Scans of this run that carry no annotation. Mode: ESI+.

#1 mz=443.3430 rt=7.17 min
strong (>30%): 143.0744 169.0974 171.1244 229.1225 233.0793 239.1786 259.0434 267.1586 389.1804 425.3387 441.3188
medium (5-30%): 101.0796 147.1230 169.1408 177.0283 179.0583 209.1896 218.2287 284.3026 285.2621 307.2102 315.1070 324.1924 343.2548 345.1067 355.1947 357.2319 379.3355 393.3347 395.2435 404.2579 407.3246 409.3242 422.3349 424.3469 441.2422

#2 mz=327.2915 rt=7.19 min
strong (>30%): 325.2036
medium (5-30%): 111.1217 149.1181 153.1632 170.0006 178.1576 179.1343 225.1305 255.1712 273.2481 291.2458 325.1070 325.2659 327.2879
weak (<5%): 133.0986 139.1043 151.1541 185.1590 187.2244 192.9647 207.2134 251.1567 291.2674 307.2792 311.1725 323.0917 324.9831

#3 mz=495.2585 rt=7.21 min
strong (>30%): 495.2591
medium (5-30%): 327.0782 383.1263 384.1284 439.1877 492.3186 493.3316
weak (<5%): 87.0464 95.0769 123.0754 141.1699 147.1027 159.1145 163.1117 211.0380 212.0967 259.0950 261.0749 265.1512 275.2690 282.1252 283.1701 313.0851 328.0497 338.2402 385.1339 427.3093 439.0673 439.1331 440.1976 465.3605 475.3314 477.3708 479.4148 480.3990 493.1919

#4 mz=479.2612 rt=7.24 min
strong (>30%): 479.2632
medium (5-30%): 97.1038 134.0912 153.0900 158.1079 177.0970 177.1302 187.0956 205.0907 223.0561 265.1439 267.1757 269.1533 273.1865 285.0498 285.2274 291.2816 337.1770 367.1263 416.3557 417.2333 423.1600 423.2009 433.3538 443.3466 461.3721 462.3969 477.1735 477.2294 477.2829 477.3202 477.3669
weak (<5%): 193.1947 285.2644 307.2154 424.1684

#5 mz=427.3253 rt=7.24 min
strong (>30%): 96.9931 107.0836 121.0948 153.1274 155.1843 163.1346 185.1207 189.1318 197.1413 211.1311 257.2252 268.1855 271.1734 275.2793 282.2154 293.2027 295.2170 299.2034 300.2737 325.2634 340.2702 367.3077 369.2950 381.2842 382.3075 392.0449 392.2201 393.3022 399.3638 409.2361 409.3308 411.3209 411.3659 412.3297 425.1663 425.3279

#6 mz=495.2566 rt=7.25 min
strong (>30%): 495.2576
medium (5-30%): 493.3390
weak (<5%): 117.0779 123.0767 127.1369 149.0557 179.0471 179.1240 207.0598 221.1637 235.1671 247.2515 254.2477 257.1522 261.1104 281.1434 283.1700 299.1754 300.2633 309.0635 311.0811 315.2733 327.0638 337.1136 365.1910 383.1371 429.3424 430.3390 439.1898 440.2024 452.3322 457.3227 458.3240 461.3545 475.1399 476.3838

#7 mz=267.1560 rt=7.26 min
strong (>30%): 267.1557
medium (5-30%): 98.9865 171.1245 264.1863 265.2518

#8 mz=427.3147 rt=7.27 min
strong (>30%): 143.0640 144.0763 152.9936 154.0917 159.1119 161.1137 167.0690 169.0920 179.0771 179.1801 197.1435 201.1368 203.1201 212.1536 217.1299 227.1363 239.1821 243.2018 253.2034 256.2171 260.2434 309.2558 319.3125 327.2880 328.2921 381.2831 381.3106 381.3546 391.3394 392.3337 393.2411 407.2891 409.3220 411.3615 425.3432 425.3714

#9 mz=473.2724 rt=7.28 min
strong (>30%): 185.0097 231.0185 261.1154 287.0708 315.1479 471.3346
medium (5-30%): 113.0224 127.1120 133.0950 140.1513 141.1220 160.0693 161.0602 167.1755 169.0872 171.0977 175.0273 192.1584 203.0235 203.1820 230.9654 232.1217 233.0220 259.0779 262.1264 289.0665 299.2520 343.1330 371.1165 371.1851 383.2630 412.3248 417.1736 429.1147 453.3331 453.3817

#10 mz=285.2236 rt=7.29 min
strong (>30%): 225.2222 243.2364 285.2195
medium (5-30%): 95.0597 111.1113 135.1170 155.1039 156.8270 169.0991 173.1252 175.1080 183.1201 187.1293 197.1351 207.2034 213.1659 226.2277 227.2027 243.1696 249.1432 261.1996 261.2228 266.2526 269.2377 283.2609

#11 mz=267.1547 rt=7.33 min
strong (>30%): 267.1566
medium (5-30%): 152.0905 165.0556 197.1469 249.1352 263.0248 265.2482
weak (<5%): 251.2300 263.0615 265.2194

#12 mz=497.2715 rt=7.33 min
strong (>30%): 495.2560 497.2705
medium (5-30%): 117.0949 129.0566 135.1148 174.0728 183.1735 189.1045 205.0771 211.0282 221.2439 245.1475 249.2209 261.0986 262.1112 277.1942 309.0978 309.2699 325.2553 347.2668 365.1587 365.2004 385.0948 385.1520 393.1902 394.2088 433.3170 435.3802 439.1852 439.2197 441.2054 479.3094 479.3936 494.2231 494.3056 495.3481

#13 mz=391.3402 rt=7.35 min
strong (>30%): 107.0712 133.0866 149.0311 177.0923 179.0439 195.1122 195.1419 285.2674
medium (5-30%): 141.1655 165.0910 173.1547 181.1529 196.1417 197.2303 249.1695 269.2472 271.2751 281.1963 327.2920 331.3093 347.2661 373.1781 373.3074 389.3024

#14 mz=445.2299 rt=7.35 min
strong (>30%): 443.3358 445.2240
medium (5-30%): 157.1047 159.1018 169.1124 175.0784 175.1174 179.0678 189.1255 207.1304 209.1880 215.1098 233.0862 259.0259 267.1402 288.2048 315.0900 333.0935 343.1600 369.3151 371.1457 382.3553 389.1507 411.3548 424.3070 425.2995 427.3628 429.3011 443.2401
weak (<5%): 195.1085 220.2068 257.1847 258.9518 259.2094 401.3656 430.2355

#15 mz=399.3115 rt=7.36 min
strong (>30%): 149.0993 191.1850 195.1268 212.9712 247.2385 260.2476 341.2830 397.3207
medium (5-30%): 134.0988 204.1288 231.0635 233.2074 245.1444 265.1592 279.1224 295.2490 299.2526 380.2433 380.2865 380.3310 381.3815 383.2982 396.3189 397.2087 397.2325 397.2585

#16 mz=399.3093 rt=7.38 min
strong (>30%): 399.3087
medium (5-30%): 83.0875 95.0584 125.1290 135.1159 155.1410 166.0844 175.1526 189.1669 239.0886 240.2393 243.1420 245.1908 253.2139 263.2051 263.2456 277.2148 283.1475 317.3224 337.1140 341.2642 341.2964 379.2928 379.3408 380.2168 380.3398 382.3645 383.3318 383.3683 394.2120 397.2958 397.3253
weak (<5%): 161.1327 197.0939 331.1338 353.3261

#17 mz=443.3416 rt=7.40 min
strong (>30%): 443.3367
medium (5-30%): 95.0859 161.0900 161.1362 163.1205 165.1649 179.0623 180.0642 190.1201 193.1942 213.1633 221.1426 233.0809 233.1602 234.0709 255.1715 259.0049 259.0409 285.1812 293.2886 341.2812 367.3055 371.1561 381.3205 385.2459 389.1235 389.1675 404.2084 404.3346 407.3384 423.2982 427.3538 440.9502 441.2555 441.3058 441.3429

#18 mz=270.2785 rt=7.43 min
strong (>30%): 270.2809
medium (5-30%): 129.0991 136.1224 143.1093 159.1186 185.1473 229.2097 233.2233 251.2277
weak (<5%): 139.1129

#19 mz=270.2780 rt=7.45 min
strong (>30%): 251.2259 270.2797
medium (5-30%): 97.1035 107.0727 111.0850 121.1010 126.0620 140.1143 148.0884 153.1302 163.7993 171.1353 174.1236 177.1565 181.1340 182.1619 230.1424 233.2109 233.2366 251.1931 252.2382

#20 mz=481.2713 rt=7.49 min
strong (>30%): 479.2613 481.2685
medium (5-30%): 309.2863 367.1307 423.1630 423.2042 424.1928 425.2029 478.3389 479.1853 479.3272
weak (<5%): 123.1218 167.1137 177.1128 211.0858 233.0905 249.1208 256.1162 268.1568 279.1161 287.1983 291.2664 311.1861 322.2634 349.1327 366.2534 368.1454 380.3357 401.3367 411.2502 416.3720 422.7286 441.2775 461.3861 464.3360 465.4128

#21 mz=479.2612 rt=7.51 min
strong (>30%): 479.2631
medium (5-30%): 125.1006 135.0853 195.0932 195.1950 199.1086 209.1248 233.0610 233.2676 237.0181 267.1541 270.3194 271.1997 275.0595 279.1358 287.2103 335.2311 354.8485 367.1410 367.3538 371.2569 386.3490 399.3127 413.3604 423.1679 424.1986 425.2300 426.2220 433.3058 441.3288 459.3489 461.3344 462.3994 463.2943 477.3438 477.3961

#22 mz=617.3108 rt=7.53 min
strong (>30%): 617.3047
medium (5-30%): 259.0347 269.1371 275.0305 315.0998 389.1689 561.2433
weak (<5%): 167.0593 171.1388 173.0861 177.0290 179.0653 203.0181 233.0830 269.0895 270.1363 275.0915 280.2661 317.1477 317.1772 319.1914 331.0955 333.1125 337.0753 337.1137 339.2357 344.1827 459.1882 487.1735 515.1788 515.2388 543.2264 561.1841 562.2563 615.4199 615.8076

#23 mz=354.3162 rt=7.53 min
strong (>30%): 96.0516 159.1187 169.0981 179.1386 203.1499 205.2034 217.1735 239.1943 239.2419 285.1500 302.3015 319.2998 331.3044 332.3132 349.3264 354.3125
medium (5-30%): 193.2424 217.1018 257.9026 293.9625 303.1890 313.3116 335.2433 336.3034 338.2379

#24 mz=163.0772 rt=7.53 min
strong (>30%): 163.0802
medium (5-30%): 105.0339 106.0352 107.0650

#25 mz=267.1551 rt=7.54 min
strong (>30%): 267.1552
medium (5-30%): 95.0850 209.1182

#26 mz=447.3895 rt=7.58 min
strong (>30%): 133.1030 394.3341 427.3625 429.3557 445.2295 445.3743
medium (5-30%): 121.1022 145.1026 157.1043 179.0546 179.0761 191.1392 199.1520 205.1909 207.1293 215.1479 227.1819 229.1436 231.0394 231.2084 247.2296 259.0194 271.2238 279.2431 285.1634 315.1063 343.2751 389.1831 393.3531 411.3638 427.3199 428.3416 428.3692 430.3586 431.3465 431.3874

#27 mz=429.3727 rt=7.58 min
strong (>30%): 95.0121 159.0844 199.1353 211.1499 266.1705 271.2350 281.1973 285.2247 315.2054 393.3466 410.3741 411.3461 427.2076 427.3506
medium (5-30%): 93.0761 163.1381 167.0734 175.0819 197.1320 205.0493 218.1207 245.1940 247.1857 253.0956 267.2484 317.2396 323.2397 327.2818 355.3002 360.3098 367.2181 371.3040 374.8684 383.3636 399.3263 409.3652

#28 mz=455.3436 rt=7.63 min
strong (>30%): 455.3440
medium (5-30%): 101.0224 129.0958 159.1229 161.1318 163.1516 173.1345 183.1233 187.0560 195.0610 196.0656 223.0645 223.1524 229.1567 229.1885 247.1684 251.0386 251.0619 255.1931 258.1865 273.2475 277.2236 299.1640 307.0868 322.2604 325.1062 325.1260 329.2531 402.3872 407.3251 417.2666 418.3362 437.2967 437.3434 439.3259 453.3484

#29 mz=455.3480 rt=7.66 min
strong (>30%): 191.1821 435.3374 437.3266 437.3549 438.3407 453.2339 453.3192 453.3705 455.3416
medium (5-30%): 109.0969 138.1361 149.1453 151.0019 151.1080 169.0182 177.1509 181.1171 209.1508 215.1269 223.0503 229.0819 251.0536 287.2000 295.2156 295.2889 328.2167 366.2185 371.2630 393.3263 395.3113 395.3564 397.2518 398.3128 417.3285 421.3464 437.2827

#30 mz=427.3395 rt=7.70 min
strong (>30%): 427.3406
medium (5-30%): 95.0465 185.1285 235.2154 407.3649 425.3081 425.3510
weak (<5%): 107.0686 123.1154 136.1200 139.1030 163.1392 171.0779 177.0917 192.1930 201.1254 205.2083 207.1302 211.1315 211.1600 217.1206 217.1628 217.1901 233.0295 233.1590 235.1649 243.2097 257.1975 305.1991 315.2196 323.2481 327.2467 383.3322 384.3772 391.3805 409.3494

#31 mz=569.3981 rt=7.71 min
strong (>30%): 569.4001
medium (5-30%): 265.2390 266.2415 283.2583 284.2725 567.3073
weak (<5%): 105.0331 115.0841 121.8791 150.1361 157.1100 161.1283 171.1440 175.0784 177.1664 186.1445 196.1802 200.1888 203.0466 217.0175 231.1759 249.1590 265.2595 287.1501 309.2682 310.2696 310.2905 313.2818 341.2629 385.2526 399.2344 531.4098 556.3602 566.3905 567.2708 567.3773

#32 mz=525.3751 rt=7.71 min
strong (>30%): 525.3751
medium (5-30%): 523.3528
weak (<5%): 111.1155 168.0714 173.0343 195.1398 197.1901 207.1374 220.1335 225.1435 257.0678 271.1035 275.0919 277.2018 309.2168 311.2834 313.2859 319.1196 320.1224 377.2221 377.4112 394.1996 425.3194 481.3631 484.3494 485.3172 492.2662 497.3585 506.3787 510.3589 511.3852 521.8995 522.2607 522.3149 523.2592 523.2996

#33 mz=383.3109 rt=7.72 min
strong (>30%): 383.3056
medium (5-30%): 101.0243 267.2738 301.1835 301.2896 313.0887 321.2919 323.1867 338.3183 363.2766 363.3419 381.3336
weak (<5%): 96.0506 176.9826 242.0575 281.1974 306.2279 339.3270 345.3551 358.1956 367.2055 381.2364 381.2703 381.3018

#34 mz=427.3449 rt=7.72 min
strong (>30%): 123.1151 125.0591 133.0883 135.0808 173.1270 178.0739 182.9979 199.1523 201.0156 203.1697 205.1226 207.2239 210.1369 217.1887 219.2234 227.1342 269.2015 269.2301 281.1273 283.2424 287.2603 307.2303 309.2742 311.2412 349.3145 367.3340 369.9526 379.0139 393.3525 407.3151 408.3358 411.2471 411.3550 425.1470 425.2648 425.3748

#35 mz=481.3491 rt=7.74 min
strong (>30%): 481.3516
medium (5-30%): 107.0899 479.3380
weak (<5%): 109.0975 138.0530 153.9061 181.1243 183.1416 195.0944 207.1399 227.1269 229.1860 231.1295 237.0872 257.2124 272.2219 273.1084 277.2513 280.3242 281.2509 305.2525 339.1114 347.3699 349.2728 369.1973 371.2639 416.2977 437.2917 440.3062 441.3021 447.2095 467.3014 476.7552 478.2739 479.2723 479.3806

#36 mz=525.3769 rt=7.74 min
strong (>30%): 523.3627
medium (5-30%): 117.0919 159.0847 163.1055 191.1801 205.1092 211.0210 211.0983 217.1608 221.1419 223.0459 227.1200 231.1339 239.0566 241.1436 243.1534 258.2137 277.1427 278.1781 314.2356 316.2328 319.1278 323.1171 365.1357 366.1397 370.2849 397.2468 461.4160 506.4341 507.3242 509.3973 511.1476 511.3752 522.3202 522.4546 523.2588

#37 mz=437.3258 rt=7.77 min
strong (>30%): 437.3282
medium (5-30%): 135.1065 163.1392 171.1234 174.1525 191.1776 197.1235 206.1426 221.1561 234.1866 243.1806 253.1715 257.1810 269.1860 280.2480 311.2670 312.2798 319.1806 321.2374 327.2597 337.2204 341.2135 379.2341 380.2498 407.3322 417.3473 418.3461 420.3263 434.3449 435.1613 435.2700 435.3099
weak (<5%): 253.2075 393.3506 397.2514 401.3437

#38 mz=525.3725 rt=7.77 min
strong (>30%): 523.3572
medium (5-30%): 91.0571 99.0423 117.0741 161.0916 173.1221 203.1547 245.1372 251.1212 255.2070 263.0218 263.0559 267.1198 279.2367 297.1346 339.2897 353.1999 373.1754 386.2760 523.2768
weak (<5%): 97.0934 101.0878 111.0738 133.0978 171.1400 175.1553 207.0876 235.1440 247.1233 283.2060 311.2690 337.0739 381.1786 424.3143 485.3494 522.3439

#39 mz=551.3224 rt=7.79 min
strong (>30%): 551.3145
medium (5-30%): 451.2676 495.2683
weak (<5%): 123.1125 163.0741 189.1608 190.1360 195.1279 239.0039 251.1176 262.1116 263.1276 266.2600 267.1429 310.2780 323.1151 337.0861 350.1785 363.2562 375.2099 377.1393 377.2863 378.1880 411.2534 422.1114 445.3685 449.1730 449.2266 449.2602 453.2867 485.4094 515.4285 535.4170 548.4118 549.3738 549.4128

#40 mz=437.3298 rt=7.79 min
strong (>30%): 107.0882 277.2497 311.2407 324.2585 435.2552 435.3128 437.3254
medium (5-30%): 151.0788 169.1271 189.1084 213.1607 226.9357 233.2331 249.1643 257.1495 261.2261 271.2442 278.0221 293.7262 299.1833 299.2083 305.1512 311.2699 341.2578 389.2536 403.3170 404.3256 417.3313 418.0327 419.3698 419.9586 420.3519 421.3503 421.4117 435.2164

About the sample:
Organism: Homo sapiens
MS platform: maXis
Study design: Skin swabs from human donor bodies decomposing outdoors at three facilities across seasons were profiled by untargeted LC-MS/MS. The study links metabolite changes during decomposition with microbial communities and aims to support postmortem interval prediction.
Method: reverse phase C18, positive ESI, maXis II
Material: skin swab
Extract: 80% methanol
Clinical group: deceased
Treatment: decomposition of donor body outdoors
Project: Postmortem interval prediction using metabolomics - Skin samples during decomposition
